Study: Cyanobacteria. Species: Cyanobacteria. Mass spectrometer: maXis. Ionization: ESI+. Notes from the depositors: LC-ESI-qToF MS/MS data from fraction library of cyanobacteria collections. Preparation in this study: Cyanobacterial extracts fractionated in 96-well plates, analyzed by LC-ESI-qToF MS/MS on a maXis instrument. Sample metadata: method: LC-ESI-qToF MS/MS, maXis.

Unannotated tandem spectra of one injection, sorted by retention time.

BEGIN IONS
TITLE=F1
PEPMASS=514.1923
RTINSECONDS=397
95.0825 34
139.8567 39
161.0930 63
198.0851 37
239.1297 42
305.1295 35
338.1133 37
363.7065 45
366.8207 35
410.2675 50
411.2707 50
444.7442 46
446.2422 999
447.2478 284
448.2424 392
449.2463 163
450.2325 51
510.2553 35
END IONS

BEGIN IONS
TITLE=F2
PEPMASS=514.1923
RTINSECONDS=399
117.0669 69
161.1015 73
161.1368 90
165.1264 69
248.1038 71
261.0613 68
382.7271 65
411.2651 65
444.2320 91
446.2421 999
447.2449 506
448.2369 403
449.2413 97
449.2784 115
464.2199 80
494.2035 69
512.2054 89
512.2933 158
END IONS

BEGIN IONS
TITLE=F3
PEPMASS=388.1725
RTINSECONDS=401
149.0213 999
160.1257 276
178.1212 369
217.0827 271
217.1443 338
221.1144 255
228.7471 302
232.1783 276
240.1090 312
275.1798 260
289.1860 307
297.1608 255
307.1785 328
312.9289 286
321.2475 260
385.2366 593
385.2893 583
386.2529 458
END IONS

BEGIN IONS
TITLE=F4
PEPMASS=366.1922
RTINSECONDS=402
108.1091 122
119.0884 152
133.1007 305
143.0885 165
160.1157 133
161.0922 346
169.0790 120
189.1244 122
196.0873 326
197.0719 999
198.0852 383
199.0700 305
199.0988 124
214.1013 749
216.0968 278
226.9422 115
326.1012 137
364.2757 154
END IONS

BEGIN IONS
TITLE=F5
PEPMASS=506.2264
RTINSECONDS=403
107.0175 359
133.0934 338
147.0793 395
147.1102 338
155.0705 424
171.0671 338
199.0776 453
205.1190 338
260.0932 359
320.2106 359
427.2447 819
437.2650 352
446.2387 999
447.2474 575
448.2362 748
469.3225 402
493.3019 359
504.2780 381
END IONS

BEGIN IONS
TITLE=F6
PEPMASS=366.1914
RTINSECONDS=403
51.9820 108
133.0996 330
161.0973 332
162.1016 119
181.0745 112
196.0870 190
197.0732 999
198.0836 138
199.0684 162
213.0416 108
214.1010 798
216.0936 289
221.0375 112
238.7882 164
284.2035 132
334.2341 168
364.2527 194
364.2837 188
END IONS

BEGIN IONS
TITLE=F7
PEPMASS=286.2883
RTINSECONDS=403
105.0703 457
107.0566 371
119.0864 371
131.0855 350
145.1026 571
159.1124 856
160.1157 357
165.0677 393
170.1160 443
174.0912 350
185.1317 963
199.1462 578
203.1263 457
216.0638 364
223.2110 542
227.1429 999
228.1457 407
284.2002 606
END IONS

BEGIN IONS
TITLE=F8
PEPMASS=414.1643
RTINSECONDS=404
119.0834 173
131.0857 101
141.0468 146
143.0881 101
162.0677 103
165.0039 105
195.0779 113
208.1047 109
216.0776 109
235.1244 138
253.1343 999
254.1392 378
255.1333 345
257.1251 107
262.0429 119
357.1010 152
369.2330 121
390.9962 130
END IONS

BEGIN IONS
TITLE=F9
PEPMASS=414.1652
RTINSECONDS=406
101.0918 115
121.1075 119
131.0880 105
145.1015 138
151.0265 112
155.0631 196
160.1203 114
163.0316 101
209.1392 96
253.1353 999
254.1355 145
255.1304 414
256.1508 103
301.1388 100
308.0523 103
352.3038 108
383.2101 127
411.2537 147
END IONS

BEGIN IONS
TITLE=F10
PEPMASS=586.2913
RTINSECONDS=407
175.1507 540
176.1157 504
226.9468 585
234.0840 549
236.1238 468
274.1048 432
302.1335 495
303.1446 468
388.0822 432
388.2507 459
410.9828 441
436.2004 486
524.2930 468
537.1896 423
540.2938 585
542.3034 441
568.3302 999
569.3256 513
END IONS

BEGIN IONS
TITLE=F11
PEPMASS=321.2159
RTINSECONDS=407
61.0883 293
95.0854 275
105.0795 275
110.0603 304
145.0977 264
160.1257 281
197.1005 293
199.1505 402
203.8727 275
221.1604 350
223.1761 264
275.2060 287
280.0661 316
287.9016 281
305.2479 999
319.1478 385
319.2202 792
319.2925 298
END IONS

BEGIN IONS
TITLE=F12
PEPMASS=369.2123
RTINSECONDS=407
142.0890 212
153.0666 423
159.1127 207
161.0987 216
174.1278 235
182.0530 221
183.0961 249
208.1764 212
215.1522 221
228.0975 562
233.0398 207
241.1583 230
249.1328 216
283.8849 226
324.3286 212
327.0773 999
328.0790 322
351.2178 308
END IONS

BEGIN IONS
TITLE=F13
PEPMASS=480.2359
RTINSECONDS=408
106.0256 549
136.0139 480
147.0914 420
161.0914 450
165.0396 458
207.0984 420
231.0986 839
267.0782 480
275.1132 938
276.1108 999
288.1159 839
289.1215 976
290.1319 488
321.1233 679
344.1482 519
437.2732 603
454.2563 427
464.2391 557
END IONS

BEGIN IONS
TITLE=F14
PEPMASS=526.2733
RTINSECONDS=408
145.1002 316
165.0524 302
187.1158 352
195.0389 338
211.0656 388
231.1667 309
244.1211 331
247.1427 345
299.0363 381
303.2312 381
309.2057 309
379.2088 345
456.1747 438
457.1057 424
479.3973 309
480.2733 359
481.2664 359
524.2944 999
END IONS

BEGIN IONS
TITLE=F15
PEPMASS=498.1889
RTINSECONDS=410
147.0794 73
147.1180 73
169.0511 76
185.1371 104
189.0560 72
205.0791 79
281.0898 98
290.0989 83
311.1400 73
318.1213 110
337.0929 89
372.1902 77
384.1797 162
385.1808 110
478.2539 329
479.2608 141
495.5583 152
496.2647 999
END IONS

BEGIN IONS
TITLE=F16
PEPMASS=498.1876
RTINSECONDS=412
169.0459 109
179.0550 66
226.9514 80
278.1069 100
281.0830 93
288.1193 141
290.1007 141
291.0957 80
299.1606 70
323.1942 66
352.2174 136
384.1787 145
385.1870 128
437.2722 91
478.2580 176
479.2607 88
495.5635 75
496.2647 999
END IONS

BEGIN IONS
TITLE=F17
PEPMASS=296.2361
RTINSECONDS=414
97.0677 272
113.0612 240
131.0186 212
137.0987 207
142.0014 244
142.0850 999
143.1369 221
149.0282 216
165.1650 203
173.0742 212
181.1201 240
183.1330 207
183.1582 203
229.0242 244
240.1615 221
247.1491 221
277.2112 240
294.2427 235
END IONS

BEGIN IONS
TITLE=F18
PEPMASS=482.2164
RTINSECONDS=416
289.1261 22
290.1341 31
321.1148 22
479.2586 22
480.2726 999
END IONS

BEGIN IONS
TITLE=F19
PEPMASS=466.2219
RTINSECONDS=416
200.1010 312
204.0663 286
205.0689 775
242.1577 271
244.0941 552
272.1239 359
273.1308 297
274.1448 489
275.1537 318
302.1339 375
345.2445 276
357.2924 369
387.2524 479
444.7151 328
448.2440 338
463.7931 286
464.2343 999
464.2681 661
END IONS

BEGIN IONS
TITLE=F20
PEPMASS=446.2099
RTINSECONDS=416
107.0835 702
116.0685 560
117.0700 692
129.0722 702
131.0813 999
145.1013 802
146.0702 604
147.0820 933
149.0956 593
155.0930 637
178.1682 571
196.0854 549
273.1574 560
290.2734 626
303.0793 571
365.2589 999
443.3274 933
444.2359 812
END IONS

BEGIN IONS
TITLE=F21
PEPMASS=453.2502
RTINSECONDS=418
118.9105 86
121.1053 82
123.0863 94
124.0815 93
148.9408 108
167.1397 82
203.1775 120
207.1873 108
221.1894 999
222.1955 200
241.1925 151
242.0801 87
319.2311 93
341.2448 93
359.2844 86
392.2274 84
435.2726 84
450.2518 135
END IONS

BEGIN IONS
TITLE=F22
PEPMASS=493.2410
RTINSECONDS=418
91.0538 487
123.0884 407
136.0464 415
157.0528 415
195.1447 400
199.0707 383
204.0832 383
221.2003 958
231.1004 663
341.2077 895
426.1206 415
455.7332 432
474.3187 439
475.2607 999
476.2749 527
479.2670 639
490.1432 599
491.3285 407
END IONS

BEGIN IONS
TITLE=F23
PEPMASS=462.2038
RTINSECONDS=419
106.0273 335
147.1141 213
157.1030 247
182.1169 391
205.0706 999
207.1158 252
228.1819 221
256.1758 215
272.1219 388
273.1344 343
314.1323 221
386.1871 521
405.0850 218
434.2223 292
441.2853 274
448.2475 260
460.2542 353
460.3008 271
END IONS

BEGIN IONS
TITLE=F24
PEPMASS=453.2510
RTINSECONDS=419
161.0941 103
166.0894 71
171.1193 60
172.1228 60
179.1434 58
191.1519 66
220.1806 58
221.1894 999
222.1938 163
231.2094 64
277.1506 69
284.1256 60
302.1758 62
311.1753 60
319.2224 92
384.1457 60
417.3362 81
450.2699 75
END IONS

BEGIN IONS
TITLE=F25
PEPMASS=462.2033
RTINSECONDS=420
137.0987 370
145.1003 437
156.0756 407
176.1475 392
184.1180 377
186.0886 377
199.1562 385
205.0735 377
211.1467 363
237.1126 400
251.0334 422
265.1537 385
288.2023 585
386.1865 851
399.9778 385
401.1326 385
405.0855 696
460.2556 999
END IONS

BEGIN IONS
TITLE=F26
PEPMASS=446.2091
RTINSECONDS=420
116.0746 500
133.1003 608
145.0677 576
145.0979 532
153.0899 608
157.0989 554
180.0133 532
215.1407 478
227.1821 489
243.9503 511
245.1575 695
276.1809 554
303.1968 478
354.2299 478
405.0887 999
406.0955 793
443.3313 771
444.2298 804
END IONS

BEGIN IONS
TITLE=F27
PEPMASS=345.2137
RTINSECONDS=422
121.0999 371
133.0957 506
149.0282 351
157.1002 580
163.0520 371
179.1494 385
185.1363 378
199.1815 358
211.1582 365
241.0224 365
251.2020 439
279.2311 358
297.1814 547
301.2197 446
309.2128 466
317.2517 378
329.2486 999
343.2201 453
END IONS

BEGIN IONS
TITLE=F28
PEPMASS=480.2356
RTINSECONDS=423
142.0179 476
163.1129 513
207.1042 495
289.1269 560
290.1307 663
290.1544 467
295.2125 467
302.1340 504
311.1259 551
332.6876 504
383.2179 513
397.2429 513
405.0934 999
413.2676 700
436.2437 523
439.3151 906
474.7909 476
477.7913 607
END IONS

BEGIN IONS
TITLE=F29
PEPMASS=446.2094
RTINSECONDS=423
151.1072 523
159.0776 535
161.0965 488
167.1088 999
207.0956 592
267.2148 535
273.2228 511
309.2022 523
318.1808 535
319.2180 616
363.2511 604
377.1891 662
383.3191 511
429.3299 500
431.3028 546
443.2641 557
444.2307 848
444.2674 523
END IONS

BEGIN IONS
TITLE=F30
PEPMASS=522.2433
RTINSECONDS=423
218.0747 79
242.0831 79
243.2050 77
257.1000 115
304.2057 80
305.2372 87
306.1307 999
307.1338 269
317.1808 84
384.2000 84
401.0049 84
420.9938 91
440.2490 86
452.2412 118
483.3359 92
497.2205 86
498.5079 101
519.3195 97
END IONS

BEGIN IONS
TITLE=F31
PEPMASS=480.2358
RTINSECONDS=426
173.0765 764
193.0903 603
199.1054 500
202.1094 490
232.1406 481
278.9018 471
292.0483 453
300.0990 698
342.2080 453
367.2214 490
374.1500 669
397.2602 462
399.3210 518
456.9481 490
465.3393 660
478.1519 651
478.1885 518
478.2586 999
END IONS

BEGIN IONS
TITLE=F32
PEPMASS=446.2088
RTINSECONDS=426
105.0710 999
113.9790 716
119.0861 641
130.0943 701
133.1034 835
143.0891 671
161.0913 850
233.1796 686
254.1890 790
271.2037 790
302.2202 641
318.1855 850
327.2516 656
365.1797 656
381.2531 730
404.6664 864
444.2863 671
444.3865 745
END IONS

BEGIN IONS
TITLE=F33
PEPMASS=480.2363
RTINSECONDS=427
106.0277 845
166.0840 814
199.1420 861
200.1147 830
202.0841 784
234.0677 861
240.1089 784
288.1259 830
322.2037 784
330.9189 830
340.2823 799
379.1545 830
382.1318 784
412.2260 845
427.7811 830
437.3835 861
477.3037 999
478.3214 891
END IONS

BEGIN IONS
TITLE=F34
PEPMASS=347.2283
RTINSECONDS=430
107.0897 53
121.0639 50
123.1150 46
143.0680 56
160.9731 46
163.1488 55
189.0836 48
203.1749 54
213.0158 57
225.1865 46
229.1207 55
277.1641 53
303.1140 48
327.1901 47
327.2704 47
329.2380 60
345.1996 109
345.2398 999
END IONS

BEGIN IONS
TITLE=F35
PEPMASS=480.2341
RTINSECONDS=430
105.0672 802
146.0679 852
162.0527 852
179.0617 917
188.1109 852
216.0787 884
220.0923 884
221.9232 901
316.1156 835
319.2292 884
342.9490 933
397.1541 852
397.2354 950
436.2387 852
440.1203 868
463.3211 917
467.2996 917
477.3138 999
END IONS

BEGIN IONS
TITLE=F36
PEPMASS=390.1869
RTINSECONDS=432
149.9918 826
182.2225 788
191.0641 960
197.1316 807
214.1062 826
247.1682 864
253.0743 864
254.2119 960
260.1684 826
264.2024 788
275.1902 941
303.2457 788
309.1643 807
311.2493 999
316.2607 980
334.1631 980
345.1412 788
388.2123 826
END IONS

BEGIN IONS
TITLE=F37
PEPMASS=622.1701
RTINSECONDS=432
120.9873 110
245.1111 106
281.1399 104
288.1235 114
303.1466 136
304.1506 171
331.1621 106
332.1438 148
363.2480 110
387.1859 104
388.1680 112
512.2609 134
540.2936 999
541.2903 422
542.2960 240
619.4315 193
620.2140 660
620.3426 104
END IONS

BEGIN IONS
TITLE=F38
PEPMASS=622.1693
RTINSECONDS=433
134.1008 101
136.0468 89
145.1004 103
173.0769 110
208.0619 166
225.1058 99
233.0920 138
248.0447 89
341.2046 89
388.1695 186
389.1776 90
396.1633 144
490.2889 90
522.2835 112
540.2917 718
541.2982 427
542.2950 188
620.2162 999
END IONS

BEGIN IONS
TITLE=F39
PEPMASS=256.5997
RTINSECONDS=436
121.9910 999
133.1050 327
140.0002 480
140.0342 389
151.0070 307
151.0828 312
164.0852 298
181.0184 331
187.0910 619
195.9959 490
207.1759 298
220.1119 298
226.0333 360
231.0793 384
234.1014 408
243.0686 399
245.0797 389
249.2022 346
END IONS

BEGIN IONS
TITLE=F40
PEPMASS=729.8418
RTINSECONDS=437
215.1436 126
224.0175 120
249.0766 127
257.1162 144
261.0745 100
262.0784 138
343.1548 100
355.1615 120
358.0927 103
390.1234 105
410.1487 114
484.2530 221
484.7518 150
493.2551 999
493.7559 731
494.2550 227
496.2769 100
727.4675 120
END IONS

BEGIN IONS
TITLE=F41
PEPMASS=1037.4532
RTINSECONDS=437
147.0818 25
152.0700 21
303.1357 46
304.1504 22
358.2556 21
478.2556 24
496.2655 999
497.2704 268
498.2713 120
499.2686 25
518.2453 45
559.2535 22
560.2758 21
564.2503 120
565.2500 84
END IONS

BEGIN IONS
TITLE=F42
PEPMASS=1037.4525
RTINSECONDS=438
152.0653 73
161.0564 96
208.0592 74
226.9512 142
251.0590 83
288.9193 100
413.2335 71
430.9112 73
494.4083 73
495.9712 76
496.2642 999
497.2688 512
497.3974 69
564.2621 81
631.2165 85
680.2617 76
710.9206 79
794.4591 86
END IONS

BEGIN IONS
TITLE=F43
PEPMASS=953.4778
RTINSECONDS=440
106.0263 33
154.0590 31
188.1245 36
219.0829 88
234.0783 31
258.1133 46
289.1328 53
292.1306 34
300.1579 45
303.1367 35
478.2626 53
480.2700 999
481.2708 410
481.3692 33
482.2733 88
496.2652 836
497.2670 273
498.2679 61
END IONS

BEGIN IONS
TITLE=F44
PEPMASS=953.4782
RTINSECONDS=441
150.0276 45
219.0831 54
249.0988 28
279.1086 28
286.1291 27
288.1526 38
342.1805 27
351.1924 37
455.6827 27
478.2568 42
480.2703 999
481.2742 401
482.2770 83
494.5638 36
496.2650 833
497.2667 203
498.2717 50
550.1895 28
END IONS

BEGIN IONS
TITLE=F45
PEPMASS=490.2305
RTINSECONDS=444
119.0517 172
148.0745 216
163.1449 175
167.0268 172
177.0931 169
199.0611 162
213.0681 257
257.1196 213
278.2116 317
292.2226 189
354.2369 179
356.9204 165
396.2150 179
404.1793 203
414.3626 165
419.2288 162
462.2683 165
488.2512 999
END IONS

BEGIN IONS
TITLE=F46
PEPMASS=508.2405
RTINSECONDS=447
90.9760 127
166.0868 110
167.0742 115
180.0934 112
190.0861 102
213.0679 110
218.0925 117
253.0584 314
255.0577 178
276.1479 104
278.2073 999
279.2075 155
294.1266 112
340.1579 119
419.2405 146
427.2573 165
506.2571 399
506.3496 202
END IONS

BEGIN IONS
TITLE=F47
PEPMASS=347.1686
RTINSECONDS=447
95.0864 354
119.0842 346
134.1100 472
144.9541 378
161.0638 401
171.1010 370
173.0978 401
195.1336 354
197.1035 385
216.1068 401
233.1557 370
252.2834 496
285.1706 338
286.3107 401
303.2245 401
345.1225 370
345.1582 409
345.2320 999
END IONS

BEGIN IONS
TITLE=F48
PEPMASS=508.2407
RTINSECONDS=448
111.1172 275
119.0844 301
160.0707 280
239.0932 296
253.0582 619
254.0670 275
255.0535 407
278.2098 999
323.2503 338
347.1737 280
354.2380 344
446.2863 328
464.3316 291
469.3304 322
505.3473 375
506.2397 777
506.2841 344
506.3392 307
END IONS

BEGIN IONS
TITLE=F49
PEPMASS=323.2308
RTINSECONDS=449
99.0796 43
141.0099 35
149.1621 38
160.1185 35
166.1922 42
181.9890 34
215.1761 38
218.1427 37
270.0688 37
280.1567 37
287.2343 39
297.7860 39
305.2505 44
307.2595 79
308.0565 41
308.2715 36
320.2196 35
321.2393 999
END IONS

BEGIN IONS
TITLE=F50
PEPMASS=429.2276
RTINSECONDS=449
109.1108 826
145.0957 672
157.1042 792
223.0273 758
236.0602 672
241.2052 844
294.2362 758
301.0670 792
311.2935 999
317.1271 861
317.1795 689
347.2114 826
353.1678 792
367.2197 930
385.2272 930
386.2409 861
390.1711 844
427.2556 740
END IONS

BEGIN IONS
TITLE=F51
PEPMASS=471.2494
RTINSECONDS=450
106.0730 716
117.0737 816
128.0625 733
171.0805 733
227.0895 733
256.1419 782
283.1787 999
317.1921 933
323.1946 899
349.0408 749
381.1572 799
386.3253 832
389.2610 933
432.0685 966
451.3442 933
457.3664 782
468.3069 899
469.2648 832
END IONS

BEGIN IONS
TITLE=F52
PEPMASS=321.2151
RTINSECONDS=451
105.0671 264
115.9525 253
159.1129 442
163.1436 275
177.1234 258
209.1595 327
223.1785 293
230.1940 258
259.1300 316
266.0228 270
275.1471 345
275.1892 281
278.2514 316
279.2294 505
317.1819 545
319.0370 299
319.1464 287
319.2176 999
END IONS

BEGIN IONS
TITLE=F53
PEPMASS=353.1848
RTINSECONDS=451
115.0544 701
160.1334 626
171.1167 611
199.2294 686
209.1883 581
237.1740 537
271.0918 492
285.1827 999
297.1816 745
320.3354 567
321.1693 656
331.2994 567
337.2587 552
351.1922 656
351.2888 462
END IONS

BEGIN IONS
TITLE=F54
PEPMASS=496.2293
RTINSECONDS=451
130.0763 188
134.0316 228
150.0282 192
165.0755 180
197.0868 260
208.0589 180
270.1110 184
289.1152 224
300.1697 208
332.1559 192
344.1555 184
370.7142 188
415.2812 411
449.3044 204
477.2787 216
480.2826 208
494.2841 999
494.5624 551
END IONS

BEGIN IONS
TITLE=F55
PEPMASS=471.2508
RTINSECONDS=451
91.0501 703
104.0580 604
123.0796 592
149.0939 642
161.0941 617
166.0817 617
185.0994 604
200.1178 555
227.1822 543
277.1176 555
329.2565 654
381.2344 678
388.3335 580
389.2555 999
392.2378 666
456.2984 789
468.8059 555
469.5299 913
END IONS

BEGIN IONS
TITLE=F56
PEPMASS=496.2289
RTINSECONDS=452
105.0693 228
136.0518 374
147.0748 251
197.0675 255
226.2029 210
259.1655 251
270.1121 246
271.3225 306
290.1245 228
302.1416 210
341.2160 219
349.1635 214
420.2724 255
422.2775 228
474.6792 228
494.2334 260
494.2790 867
494.5644 999
END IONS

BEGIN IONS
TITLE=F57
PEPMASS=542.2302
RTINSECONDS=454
162.0473 172
174.0865 137
205.1213 764
211.2037 286
273.1812 453
317.1781 655
318.1759 185
320.1474 261
328.1859 132
331.1953 129
335.1930 352
359.1786 362
360.1853 235
471.2935 169
508.1063 147
539.2728 157
539.3464 164
540.3322 999
END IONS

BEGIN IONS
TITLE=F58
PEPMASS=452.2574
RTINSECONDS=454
97.0661 71
131.0861 81
169.0646 79
173.1349 71
196.0931 99
197.0705 125
203.1951 76
231.0769 87
295.6752 87
341.1622 135
359.1728 71
369.2394 110
420.2635 201
422.2593 169
435.3257 82
449.2932 99
450.2593 999
450.3816 91
END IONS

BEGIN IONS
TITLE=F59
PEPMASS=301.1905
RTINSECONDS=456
107.0796 295
121.1014 349
135.1146 315
137.1342 409
139.1124 288
161.1301 322
165.1682 295
171.1381 349
173.0774 315
186.1599 322
189.1717 302
205.1227 315
219.2101 724
237.2193 999
255.2337 362
257.1234 308
258.2605 335
262.2340 362
END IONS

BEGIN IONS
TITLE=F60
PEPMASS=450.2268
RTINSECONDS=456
101.9422 176
139.9985 199
172.1181 188
208.1802 203
243.9420 172
261.2426 165
272.0643 211
278.2258 165
319.2265 180
391.2692 184
420.2672 184
431.2881 188
431.3501 172
432.3796 203
436.7678 172
447.2700 211
448.0205 172
448.2456 999
END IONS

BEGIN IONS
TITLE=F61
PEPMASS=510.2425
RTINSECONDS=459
136.0341 279
158.1559 236
186.0728 231
199.1090 227
220.0571 545
244.1382 257
245.1394 249
318.1604 462
319.1940 240
444.7578 236
453.1512 314
469.2906 323
491.3173 249
492.2589 266
507.2845 297
507.3250 305
508.2986 999
508.5424 301
END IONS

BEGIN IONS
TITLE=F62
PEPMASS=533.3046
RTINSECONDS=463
166.0897 646
177.1184 661
179.1205 646
238.0792 940
263.1333 661
277.2307 676
307.1912 999
327.1089 661
360.1984 808
362.8427 661
368.2291 720
382.8451 837
450.1237 734
471.3346 749
477.2274 778
494.2856 793
515.2484 705
531.3920 764
END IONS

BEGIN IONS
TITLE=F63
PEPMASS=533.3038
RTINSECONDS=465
242.1952 304
273.1873 293
307.2016 327
310.0923 327
313.2677 299
321.1235 299
343.2295 293
431.1799 287
450.2630 379
475.3385 327
489.3597 281
494.3643 333
496.2950 511
516.3436 304
530.2610 999
531.2599 310
531.3606 396
531.3979 402
END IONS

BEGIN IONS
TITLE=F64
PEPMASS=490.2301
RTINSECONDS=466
145.0983 514
150.0529 409
188.9636 394
202.1357 492
235.1443 401
237.1132 447
262.1403 409
270.1574 401
286.9278 401
370.2708 394
383.1373 575
418.3254 416
442.1919 454
444.2714 439
448.2390 447
475.3648 545
488.2569 999
488.3293 764
END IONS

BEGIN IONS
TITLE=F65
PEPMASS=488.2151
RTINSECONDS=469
145.1004 618
162.0629 584
178.1232 528
187.1652 505
199.1509 606
213.0101 595
227.1764 494
261.0137 517
349.2756 550
411.2620 573
423.2060 494
447.2238 539
451.2806 517
460.2613 573
485.3017 494
485.3631 494
485.7946 999
486.2769 954
END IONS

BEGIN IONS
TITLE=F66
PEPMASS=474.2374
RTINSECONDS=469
131.9781 77
133.0867 68
174.1414 70
175.1036 71
194.0791 62
203.1125 61
205.1023 61
251.0779 61
274.1350 70
279.2261 122
300.2044 65
365.2650 212
371.3159 105
393.2954 999
394.2958 190
395.3154 69
438.2899 95
439.2965 97
END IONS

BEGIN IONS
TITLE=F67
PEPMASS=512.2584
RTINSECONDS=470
167.1476 184
178.1191 324
219.2123 324
232.1332 181
234.1626 192
235.1409 199
237.2199 999
255.2267 439
256.2349 188
262.1422 756
263.1442 184
284.1229 679
284.1571 221
332.1840 181
467.2697 192
473.3638 232
491.4438 251
509.5481 173
END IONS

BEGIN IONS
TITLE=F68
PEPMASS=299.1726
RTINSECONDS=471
121.1024 607
122.1082 645
125.0988 847
128.1526 670
135.1171 721
178.1710 796
181.1552 569
191.0311 582
219.2130 645
220.2143 999
236.9138 619
237.2240 860
238.2237 986
245.2234 619
251.2359 683
253.2168 594
281.1233 645
297.1586 619
END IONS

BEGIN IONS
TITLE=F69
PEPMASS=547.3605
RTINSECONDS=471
113.0614 151
147.1134 98
191.0999 96
293.1772 959
294.1826 421
311.1888 999
312.1929 344
329.2008 535
330.2036 196
375.1986 94
405.2121 104
414.2641 102
440.2788 102
482.3434 98
486.2051 100
509.3066 121
545.3704 108
545.4047 128
END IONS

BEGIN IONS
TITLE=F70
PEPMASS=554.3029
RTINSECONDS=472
90.0997 24
164.1186 25
202.0875 25
248.8793 24
289.1263 30
297.1685 38
298.1708 38
299.1942 999
300.1989 179
301.2045 70
426.2201 26
442.2814 25
464.2986 27
480.2740 28
510.3223 50
551.3547 112
552.2501 26
552.3481 47
END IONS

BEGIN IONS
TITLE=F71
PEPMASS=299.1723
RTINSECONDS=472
97.0660 471
135.1181 500
143.9740 461
144.1053 432
150.1349 509
167.1504 528
172.1403 730
178.1871 509
219.2121 798
225.1599 442
237.2223 634
238.2204 596
240.2206 461
251.2343 519
255.2251 586
256.2348 999
297.2371 625
297.2988 538
END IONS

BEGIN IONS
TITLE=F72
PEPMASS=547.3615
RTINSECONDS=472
122.0987 162
156.0660 106
167.1452 110
181.1098 120
224.1132 108
293.1765 802
294.1806 440
295.1859 152
311.1898 999
312.1916 467
329.1975 424
388.2009 104
440.2792 139
442.3149 108
463.3131 129
508.3093 114
545.3239 135
545.4091 158
END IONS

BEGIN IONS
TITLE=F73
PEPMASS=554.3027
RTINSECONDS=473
299.1955 999
300.1993 132
343.1935 30
510.3181 36
528.6716 22
551.3590 21
551.4302 30
END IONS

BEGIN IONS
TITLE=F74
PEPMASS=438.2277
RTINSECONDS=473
125.1302 391
127.9862 474
133.0962 400
142.9827 525
148.1169 391
159.1183 491
161.0592 441
209.1314 466
227.1775 400
237.0613 408
249.0553 433
305.2522 375
308.1395 999
355.1491 400
359.2440 433
364.0265 408
402.2624 649
423.3378 400
END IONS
